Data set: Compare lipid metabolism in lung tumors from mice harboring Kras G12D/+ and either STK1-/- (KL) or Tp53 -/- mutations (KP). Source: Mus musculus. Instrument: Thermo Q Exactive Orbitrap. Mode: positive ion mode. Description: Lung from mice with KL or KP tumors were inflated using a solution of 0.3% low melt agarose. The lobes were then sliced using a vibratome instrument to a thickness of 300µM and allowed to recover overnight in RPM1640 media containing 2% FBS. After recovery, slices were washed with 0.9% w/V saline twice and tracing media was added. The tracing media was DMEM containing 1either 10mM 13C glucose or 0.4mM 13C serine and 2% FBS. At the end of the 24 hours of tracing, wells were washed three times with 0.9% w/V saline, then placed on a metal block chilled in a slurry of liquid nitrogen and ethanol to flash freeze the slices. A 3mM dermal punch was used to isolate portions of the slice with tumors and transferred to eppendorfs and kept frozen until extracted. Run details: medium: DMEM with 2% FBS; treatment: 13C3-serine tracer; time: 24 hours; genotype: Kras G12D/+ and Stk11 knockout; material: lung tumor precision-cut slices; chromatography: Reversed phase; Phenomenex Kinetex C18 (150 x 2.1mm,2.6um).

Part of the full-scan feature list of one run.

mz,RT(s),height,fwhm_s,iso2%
1425.981,928,7.9e5,8,-
674.642,929,1.9e6,7,-
897.841,929,1.5e6,16,-
894.830,929,1.2e6,15,-
1057.899,929,1.0e6,28,-
606.544,929,8.0e5,26,-
633.582,929,6.9e5,12,-
756.613,929,4.9e6,7,15
888.841,929,3.7e6,20,-
980.865,929,3.6e6,29,-
891.852,929,3.5e6,20,73
676.648,929,3.0e6,6,-
946.725,929,2.8e6,13,27
878.761,929,2.3e6,19,-
882.762,929,1.9e6,3,-
895.866,929,1.3e6,20,-
712.587,929,1.2e6,5,-
909.822,929,1.1e6,20,-
892.824,929,8.5e5,16,-
538.528,930,1.4e6,23,-
582.545,930,7.2e5,19,-
954.848,930,7.2e6,33,-
885.770,930,2.8e6,23,-
609.524,930,7.4e5,17,-
696.686,931,9.9e5,8,-
1443.007,931,8.7e5,11,-
912.834,931,8.2e5,12,-
867.812,931,7.7e5,16,-
868.776,931,6.4e5,18,-
1426.984,931,6.2e5,9,-
955.849,932,5.4e6,48,-
828.744,932,3.9e6,17,-
957.858,932,3.7e6,38,-
978.847,932,2.2e6,35,-
845.748,932,1.3e6,10,75
908.734,932,8.3e5,8,-
932.805,933,1.0e6,20,-
911.856,933,7.6e5,24,-
860.735,933,1.1e6,10,-
540.534,933,9.8e5,19,-
